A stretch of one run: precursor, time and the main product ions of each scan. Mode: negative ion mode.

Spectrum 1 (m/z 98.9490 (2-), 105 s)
98.9490(100.0)|91.6311(2.1)|82.9539(2.0)|89.1163(1.4)|56.7723(1.4)|72.3012(1.3)|65.2263(1.3)|69.7607(1.3)|50.9586(1.2)|56.8447(1.1)

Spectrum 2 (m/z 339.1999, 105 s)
339.2000(100.0)|183.0120(4.0)|193.9429(2.1)|215.9216(1.6)|91.0650(1.4)

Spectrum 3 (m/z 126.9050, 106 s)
126.9051(100.0)|54.0809(2.3)|66.0338(2.2)

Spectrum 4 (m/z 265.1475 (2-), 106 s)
265.1477(100.0)|59.0133(50.6)|96.9601(34.3)|276.6112(3.8)|195.2630(3.1)|273.2826(3.0)|256.4182(3.0)|237.9866(3.0)|103.6395(2.9)|68.5801(2.9)

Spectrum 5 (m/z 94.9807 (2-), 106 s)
94.9807(100.0)|79.9570(29.9)|76.9698(5.9)|67.0297(3.2)|109.0779(2.7)|108.1803(2.6)|60.6119(2.5)|107.0214(2.1)|103.3235(2.1)|68.4729(2.0)

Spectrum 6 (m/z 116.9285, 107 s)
116.9286(100.0)|99.9258(10.4)

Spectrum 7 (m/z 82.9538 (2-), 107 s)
82.9539(100.0)|66.9587(3.9)

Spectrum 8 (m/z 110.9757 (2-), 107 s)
110.9757(100.0)|79.9570(9.2)|95.9521(1.9)|80.9649(1.2)

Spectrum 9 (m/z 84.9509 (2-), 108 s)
84.9509(100.0)|68.9558(3.7)

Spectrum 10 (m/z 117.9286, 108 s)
117.9287(100.0)|100.9259(8.8)

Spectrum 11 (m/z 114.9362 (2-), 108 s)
114.9366(100.0)|97.9312(3.0)

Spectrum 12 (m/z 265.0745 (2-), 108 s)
59.0133(100.0)|96.9601(64.6)|85.0292(7.4)|260.0262(5.3)|246.0004(5.2)|236.9801(5.2)|190.9070(4.8)|214.4775(4.8)|157.2168(4.7)|103.4903(4.6)

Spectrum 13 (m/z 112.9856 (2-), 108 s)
68.9953(100.0)|95.9521(10.0)|82.8288(5.6)|133.8265(5.4)|99.3005(5.4)|68.1623(5.3)|105.7729(4.9)|134.8749(4.8)|74.5313(4.8)|71.8176(4.7)

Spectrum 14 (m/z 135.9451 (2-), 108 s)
135.9451(100.0)|109.9420(78.7)|80.9648(28.9)|105.9604(8.0)|105.0630(4.0)|125.2228(3.9)|121.3678(3.6)|76.0380(3.3)|82.5838(3.3)|59.0227(3.0)

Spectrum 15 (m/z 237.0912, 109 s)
237.0914(100.0)|79.9570(4.4)|127.0566(3.6)|233.9102(3.5)|195.9894(3.5)|180.1568(3.4)|67.0761(2.9)

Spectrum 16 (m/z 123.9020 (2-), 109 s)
123.9020(100.0)|96.7280(0.6)|93.1896(0.6)|103.5494(0.6)|79.9570(0.6)|60.1839(0.6)|67.0018(0.6)|84.9064(0.6)|68.2331(0.5)|76.2664(0.5)

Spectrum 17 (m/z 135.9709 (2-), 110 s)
135.9710(100.0)|109.9420(17.3)|80.9649(8.8)|105.9604(1.9)|144.7108(1.2)|116.7388(1.0)|63.8496(0.9)

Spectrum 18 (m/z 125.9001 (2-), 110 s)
125.8998(100.0)|102.1866(0.9)|98.0488(0.8)|61.3552(0.8)|66.9410(0.8)|80.6277(0.8)|73.7914(0.8)|93.9270(0.8)|71.1163(0.8)|82.4295(0.8)

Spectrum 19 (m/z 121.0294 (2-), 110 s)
121.0295(100.0)|106.9709(1.6)|58.5293(1.5)|69.5781(1.4)|102.5264(1.4)|90.2464(1.4)|60.3730(1.4)|83.7341(1.3)|61.6797(1.2)

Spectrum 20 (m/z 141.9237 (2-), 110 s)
99.9257(100.0)|109.9339(80.2)|141.9238(40.6)|59.0133(6.5)|60.0166(3.7)|163.6158(3.0)|116.9397(2.8)|113.1843(2.6)|76.5076(2.5)|92.4758(2.5)

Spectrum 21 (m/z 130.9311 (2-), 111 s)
130.9312(100.0)|107.0487(2.8)|102.9967(2.8)|70.2763(2.6)|61.7879(2.5)|60.8344(2.5)|76.1009(2.4)|87.4108(2.3)|64.4222(2.3)|91.5916(2.2)

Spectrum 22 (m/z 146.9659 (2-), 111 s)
61.9878(100.0)|66.2338(4.3)|108.2799(4.1)|115.2785(4.0)|108.9996(3.9)|106.2829(3.8)|114.7457(3.8)|105.8457(3.7)|79.9424(3.7)|75.8430(3.6)

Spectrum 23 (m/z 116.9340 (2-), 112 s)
99.9257(100.0)

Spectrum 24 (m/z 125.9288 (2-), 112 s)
125.9288(100.0)|116.7049(1.7)|128.9755(1.6)|135.3623(1.6)|65.5158(1.5)|82.4466(1.4)|68.4161(1.4)|54.3008(1.2)

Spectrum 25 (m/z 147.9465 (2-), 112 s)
103.9567(100.0)|147.9466(7.6)

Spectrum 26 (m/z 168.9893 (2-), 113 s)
168.9894(100.0)|117.3204(10.9)|126.1611(10.7)|126.5140(10.4)|64.0086(10.1)|160.1028(9.7)|70.3130(8.0)|61.1762(7.9)|50.8842(7.9)

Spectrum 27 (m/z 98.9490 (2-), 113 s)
98.9490(100.0)|86.4601(1.7)|76.7346(1.5)|87.2390(1.3)|82.9539(1.3)|60.4974(1.2)|65.4279(1.2)|118.3518(1.2)|66.5395(1.1)|53.7312(1.1)

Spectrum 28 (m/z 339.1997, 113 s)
339.1999(100.0)|299.0752(2.4)|263.7950(2.3)|77.9918(1.8)|146.8750(1.8)|67.9966(1.7)|59.9121(1.6)

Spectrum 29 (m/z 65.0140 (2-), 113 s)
65.0140(100.0)|51.8932(0.8)|52.3883(0.7)|61.5728(0.7)|74.1511(0.7)|62.7046(0.7)

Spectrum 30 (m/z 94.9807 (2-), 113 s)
94.9807(100.0)|79.9570(29.6)|76.9697(9.6)|67.0297(3.5)|88.9886(2.3)|112.0493(2.1)|51.7296(2.1)|97.5223(2.0)|108.2006(1.9)|54.2703(1.9)

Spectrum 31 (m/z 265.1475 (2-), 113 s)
265.1478(100.0)|59.0133(45.7)|96.9600(32.7)|169.8906(3.5)|239.5071(3.4)|150.8680(3.2)|218.5265(3.2)|144.8561(3.1)|148.2334(3.1)|249.8493(3.1)

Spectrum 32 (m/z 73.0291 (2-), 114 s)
73.0291(100.0)|69.2966(8.7)|67.6535(8.0)|70.8172(8.0)|83.3138(7.6)|84.1681(7.6)|63.3206(7.3)|81.1744(7.0)|68.2390(6.8)|53.7710(6.5)

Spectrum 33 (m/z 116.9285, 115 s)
116.9286(100.0)|99.9258(10.7)

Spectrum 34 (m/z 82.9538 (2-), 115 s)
82.9539(100.0)|66.9587(3.4)

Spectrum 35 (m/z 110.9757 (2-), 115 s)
110.9757(100.0)|79.9570(8.5)|95.9522(1.9)|80.9649(1.6)

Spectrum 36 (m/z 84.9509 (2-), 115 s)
84.9510(100.0)|68.9558(3.5)

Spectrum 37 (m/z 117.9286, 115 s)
117.9287(100.0)|100.9259(9.3)

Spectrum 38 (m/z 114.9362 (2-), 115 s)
114.9366(100.0)|97.9312(2.4)

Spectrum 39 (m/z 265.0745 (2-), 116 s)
59.0133(100.0)|96.9601(47.7)|191.5631(7.4)|165.6302(7.1)|115.0965(6.8)|111.8884(6.4)|104.8642(6.2)|76.4535(6.1)|105.8638(5.9)|72.0349(5.5)

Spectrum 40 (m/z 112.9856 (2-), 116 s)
68.9953(100.0)|109.9024(8.1)|68.4910(7.1)|72.1529(7.0)|95.6389(7.0)|87.9675(6.4)|95.5190(6.4)|105.5662(6.3)|82.6258(6.2)|60.8308(6.1)

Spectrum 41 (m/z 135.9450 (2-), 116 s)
135.9451(100.0)|109.9420(82.1)|80.9649(30.5)|105.9603(8.5)|108.5760(5.4)|126.7320(5.1)|53.8549(4.4)|71.1813(4.0)|68.6860(3.9)|63.2122(3.7)

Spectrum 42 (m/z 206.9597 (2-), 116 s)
103.9567(100.0)|147.9466(92.6)|72.8856(13.2)|122.1389(12.0)|171.0388(11.9)|211.3973(11.7)|101.1187(11.4)|56.3521(11.3)|81.7761(10.7)|51.2591(10.6)

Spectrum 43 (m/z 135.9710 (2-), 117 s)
135.9710(100.0)|109.9420(14.7)|80.9649(7.2)|105.9603(1.6)|69.3740(1.0)|134.4351(0.9)|74.2577(0.9)|58.4292(0.8)|127.2565(0.8)|66.4184(0.7)

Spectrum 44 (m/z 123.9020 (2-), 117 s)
123.9020(100.0)|79.9570(0.7)|55.3721(0.7)|73.6358(0.6)|91.9839(0.6)|70.0659(0.5)|60.6286(0.5)|87.6986(0.5)

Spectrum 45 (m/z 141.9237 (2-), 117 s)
99.9257(100.0)|109.9339(81.1)|141.9239(28.9)|59.0132(4.7)|60.0166(3.5)|96.7778(2.9)|144.0794(2.8)|120.5539(2.6)|114.7194(2.6)|67.3226(2.5)

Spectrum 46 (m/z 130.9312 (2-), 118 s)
130.9312(100.0)|128.0423(2.2)|80.9540(2.2)|101.0755(2.1)|97.3149(2.1)|89.0585(2.0)|105.2047(2.0)|97.2388(2.0)|78.4360(1.9)|57.7036(1.9)

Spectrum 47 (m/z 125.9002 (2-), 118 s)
125.8998(100.0)|112.6453(1.1)|58.3639(1.0)|127.4815(1.0)|108.1863(1.0)|77.9021(0.9)|55.5778(0.9)|66.2711(0.9)|82.3658(0.9)|87.7738(0.9)

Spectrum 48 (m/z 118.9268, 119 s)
118.9268(100.0)|101.9241(9.2)

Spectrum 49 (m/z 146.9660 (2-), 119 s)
61.9878(100.0)|155.5813(3.6)|85.0188(3.3)|96.1596(3.2)|161.7241(3.1)|119.6197(3.0)|82.7853(2.9)|59.8757(2.8)|71.6488(2.8)|83.9774(2.6)

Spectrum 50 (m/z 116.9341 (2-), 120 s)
99.9257(100.0)

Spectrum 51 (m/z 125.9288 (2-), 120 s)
125.9289(100.0)|72.6142(1.8)|92.2526(1.7)|138.5659(1.6)|64.9723(1.6)|114.7975(1.5)|66.2508(1.5)|66.8913(1.5)|106.8089(1.5)|100.0968(1.5)

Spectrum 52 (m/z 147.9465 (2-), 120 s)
103.9567(100.0)|147.9466(3.0)

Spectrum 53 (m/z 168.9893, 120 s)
168.9894(100.0)|114.1372(11.0)|164.0105(9.4)|57.9682(8.6)

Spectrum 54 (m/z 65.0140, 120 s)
65.0140(100.0)|64.0062(4.6)

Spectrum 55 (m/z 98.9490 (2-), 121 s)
98.9490(100.0)|112.5315(1.7)|93.3220(1.5)|79.6457(1.5)|104.3567(1.4)|67.9957(1.4)|86.6305(1.4)|56.5755(1.4)|56.1684(1.4)|71.2855(1.4)

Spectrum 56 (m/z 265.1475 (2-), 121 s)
265.1477(100.0)|96.9600(39.5)|59.0133(39.4)|221.8782(2.8)|236.7710(2.7)|105.5589(2.6)|63.7833(2.6)|203.9368(2.5)|127.5335(2.5)|81.3907(2.5)

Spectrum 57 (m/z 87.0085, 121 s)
73.9038(100.0)|87.0088(98.5)|55.0728(69.0)

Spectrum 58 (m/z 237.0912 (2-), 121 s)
237.0913(100.0)|224.4516(4.0)|182.2027(3.7)|137.1755(3.6)|75.5024(3.6)|185.8328(3.6)|242.9783(3.6)|121.4224(3.5)|163.5432(3.4)|77.7179(3.3)

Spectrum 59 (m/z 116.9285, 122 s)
116.9285(100.0)|99.9258(10.8)

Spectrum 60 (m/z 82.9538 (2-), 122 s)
82.9539(100.0)|66.9587(3.3)

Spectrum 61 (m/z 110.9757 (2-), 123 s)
110.9757(100.0)|79.9570(8.5)|95.9522(2.2)|80.9649(1.8)|95.9344(0.8)

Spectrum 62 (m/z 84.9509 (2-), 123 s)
84.9510(100.0)|68.9558(3.4)

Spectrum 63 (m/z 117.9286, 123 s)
117.9287(100.0)|100.9259(10.6)

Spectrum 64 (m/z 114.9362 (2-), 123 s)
114.9366(100.0)|97.9312(2.4)

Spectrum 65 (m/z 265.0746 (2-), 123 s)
96.9600(100.0)|59.0132(78.6)|218.3289(7.3)|132.6336(6.7)|280.2913(6.5)|102.7371(6.5)|141.6909(6.3)|93.1846(5.8)|106.0006(5.8)|80.0133(5.6)

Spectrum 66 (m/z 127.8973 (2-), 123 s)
127.8974(100.0)|85.6874(4.0)|147.4801(3.9)|85.2547(3.6)|90.0441(3.6)|145.5843(3.5)|91.9534(3.3)|80.3660(3.2)|80.6861(3.1)|62.0513(3.0)

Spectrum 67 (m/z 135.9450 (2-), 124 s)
135.9452(100.0)|109.9420(78.6)|80.9648(38.4)|105.9602(11.2)|86.9003(7.4)|117.8020(6.8)|146.3700(6.7)|119.4008(6.5)|134.3149(6.1)|93.5508(6.1)

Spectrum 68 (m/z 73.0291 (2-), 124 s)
73.0291(100.0)|84.1271(9.5)|76.3762(9.4)|80.4309(8.3)|81.1386(8.1)|89.1895(8.1)|67.3590(8.0)|57.2396(7.9)|68.5823(7.9)|65.3336(7.8)

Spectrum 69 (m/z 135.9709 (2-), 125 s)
135.9710(100.0)|109.9420(10.2)|80.9648(5.3)|105.9604(1.8)|103.2980(0.9)|79.9567(0.8)|94.9075(0.8)|81.0676(0.8)|60.1760(0.7)|109.8067(0.7)

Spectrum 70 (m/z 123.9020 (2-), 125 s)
123.9021(100.0)|141.2584(0.8)|129.0252(0.7)|75.9434(0.6)|50.3749(0.6)|78.7373(0.6)|121.8012(0.6)|65.2580(0.6)|59.2632(0.5)|61.2414(0.5)

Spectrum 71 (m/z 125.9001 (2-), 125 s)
125.8998(100.0)|136.0652(0.9)|105.8942(0.8)|67.6787(0.8)|85.0314(0.8)|90.8956(0.8)|50.6761(0.7)|68.9581(0.7)|65.1237(0.7)|62.7138(0.7)

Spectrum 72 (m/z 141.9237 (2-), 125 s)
99.9258(100.0)|109.9339(63.5)|141.9238(41.1)|60.0167(4.4)|151.9281(3.2)|152.3164(3.0)|63.8107(2.9)|85.5579(2.7)|81.3991(2.6)|50.1347(2.5)

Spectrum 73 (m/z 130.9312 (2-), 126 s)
130.9312(100.0)|112.4980(2.4)|81.2891(2.4)|75.9717(2.4)|89.2207(2.4)|120.7674(2.4)|98.9869(2.3)|79.4976(2.3)|119.3869(2.3)|124.4580(2.3)

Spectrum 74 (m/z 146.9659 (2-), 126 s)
61.9878(100.0)|109.3245(3.4)|87.2261(3.3)|159.7168(2.9)|57.9750(2.8)|121.9206(2.7)|118.9627(2.7)|157.0644(2.7)|88.5483(2.6)|95.4965(2.5)

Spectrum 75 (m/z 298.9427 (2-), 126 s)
298.9429(100.0)|79.9570(5.8)|98.9557(2.9)|82.9605(0.7)

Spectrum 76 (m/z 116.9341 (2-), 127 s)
99.9257(100.0)

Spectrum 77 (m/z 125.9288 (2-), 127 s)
125.9289(100.0)|113.8699(2.9)|64.5045(2.5)|67.1708(2.4)|62.3730(2.1)|63.6152(2.1)|70.5568(2.1)|70.5468(2.1)|58.8495(2.0)|122.9872(2.0)

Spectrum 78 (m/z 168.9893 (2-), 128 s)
168.9893(100.0)|159.4217(8.3)|85.2703(7.7)|154.4178(7.3)|57.0180(7.3)|71.8868(7.2)|131.5101(7.2)|108.3900(7.2)|98.8838(7.0)|83.1914(7.0)

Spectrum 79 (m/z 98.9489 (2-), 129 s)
98.9490(100.0)|116.3342(0.9)|84.6727(0.8)|94.4290(0.8)|78.8293(0.8)|75.2879(0.8)|102.4004(0.8)|61.7527(0.8)|109.0657(0.8)|106.6626(0.7)

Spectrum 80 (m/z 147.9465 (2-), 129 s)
103.9567(100.0)|147.9465(5.0)|120.8816(2.4)|96.8184(2.4)|110.5504(2.1)|85.0802(2.1)|96.8032(2.0)

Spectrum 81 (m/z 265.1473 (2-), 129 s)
265.1476(100.0)|96.9600(35.0)|59.0132(32.9)|160.2892(3.1)|223.7916(3.0)|238.1902(3.0)|214.2607(2.9)|107.8111(2.8)|117.1989(2.7)|205.7879(2.6)

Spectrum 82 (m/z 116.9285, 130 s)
116.9285(100.0)|99.9257(10.6)

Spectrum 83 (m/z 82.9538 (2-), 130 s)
82.9539(100.0)|66.9587(4.0)

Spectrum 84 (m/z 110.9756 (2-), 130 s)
110.9757(100.0)|79.9570(8.3)|95.9521(2.3)|80.9648(1.7)

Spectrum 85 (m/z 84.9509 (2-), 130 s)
84.9509(100.0)|68.9558(3.3)

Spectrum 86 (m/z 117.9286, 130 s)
117.9287(100.0)|100.9259(8.7)

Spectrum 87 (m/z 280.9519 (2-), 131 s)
280.9522(100.0)|260.9458(21.8)|79.9570(9.4)|130.9922(2.3)|167.6473(1.7)|126.8367(1.4)|251.6959(1.3)|258.4131(1.2)|149.7775(1.2)|268.2459(1.2)

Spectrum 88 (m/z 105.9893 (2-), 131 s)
59.9959(100.0)|105.9893(13.5)

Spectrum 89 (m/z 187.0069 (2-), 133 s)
187.0071(100.0)|107.0502(83.8)|79.9570(25.5)|80.9649(6.5)

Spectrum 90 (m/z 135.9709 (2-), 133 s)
135.9710(100.0)|109.9420(11.5)|80.9648(6.3)|105.9605(1.6)|108.9124(0.8)|139.9478(0.8)|91.3486(0.8)|99.9928(0.8)|106.7942(0.7)|108.9086(0.7)

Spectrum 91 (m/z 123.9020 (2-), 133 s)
123.9020(100.0)|139.6558(0.6)|81.4954(0.5)|138.6503(0.5)

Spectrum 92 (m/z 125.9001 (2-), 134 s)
125.8998(100.0)|122.6295(0.9)|107.3132(0.8)|71.9266(0.7)|59.6059(0.7)|104.8722(0.7)|69.8459(0.7)|67.4463(0.6)|77.9211(0.6)|51.5241(0.6)

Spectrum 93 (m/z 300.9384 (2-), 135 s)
300.9380(100.0)|100.9513(2.5)|81.9528(2.2)|59.0131(1.3)|194.7676(1.2)|260.6077(1.1)|178.7419(1.0)|68.5674(1.0)|74.7626(1.0)|146.2606(1.0)

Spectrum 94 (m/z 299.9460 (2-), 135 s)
299.9460(100.0)|79.9570(5.6)|155.0423(1.5)|272.2473(1.3)|98.9558(1.3)|272.1914(1.3)|112.6305(1.3)|244.5018(1.3)|120.4051(1.3)|145.0608(1.3)

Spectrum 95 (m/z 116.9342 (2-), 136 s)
99.9257(100.0)

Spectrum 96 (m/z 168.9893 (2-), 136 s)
168.9894(100.0)|120.5444(1.4)|93.7801(1.3)|90.8806(1.3)|147.2780(1.2)|125.1471(1.2)|81.2408(1.2)|118.7196(1.1)|138.6868(1.1)|82.7434(1.1)

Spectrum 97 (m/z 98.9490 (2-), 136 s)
98.9490(100.0)|103.8268(1.3)|109.7091(1.1)|73.9461(1.1)|75.8785(1.0)|95.3766(1.0)|75.9733(1.0)|52.7231(0.9)|53.8062(0.9)

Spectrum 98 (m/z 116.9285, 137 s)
116.9285(100.0)|99.9258(10.2)

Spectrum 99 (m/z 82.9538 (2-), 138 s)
82.9539(100.0)|66.9587(3.7)

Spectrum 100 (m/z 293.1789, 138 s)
293.1791(100.0)|96.9600(39.3)

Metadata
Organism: Mus musculus
Instrument: Thermo Exactive Plus Orbitrap
Preparation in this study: BMDMs stimulated 9 h, harvested in cold saline; three-phase chloroform/methanol/water extraction, aqueous phase dried; HILIC amide column, Q Exactive Orbitrap, positive and negative mode, data-dependent MS2.
Study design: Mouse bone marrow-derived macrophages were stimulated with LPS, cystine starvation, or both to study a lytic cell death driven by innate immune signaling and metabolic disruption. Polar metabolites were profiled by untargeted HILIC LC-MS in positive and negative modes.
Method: HILIC, negative mode
Treatment: cystine starvation plus LPS
Genotype: wild type
Time: 9 h
Material: bone marrow-derived macrophages
Study: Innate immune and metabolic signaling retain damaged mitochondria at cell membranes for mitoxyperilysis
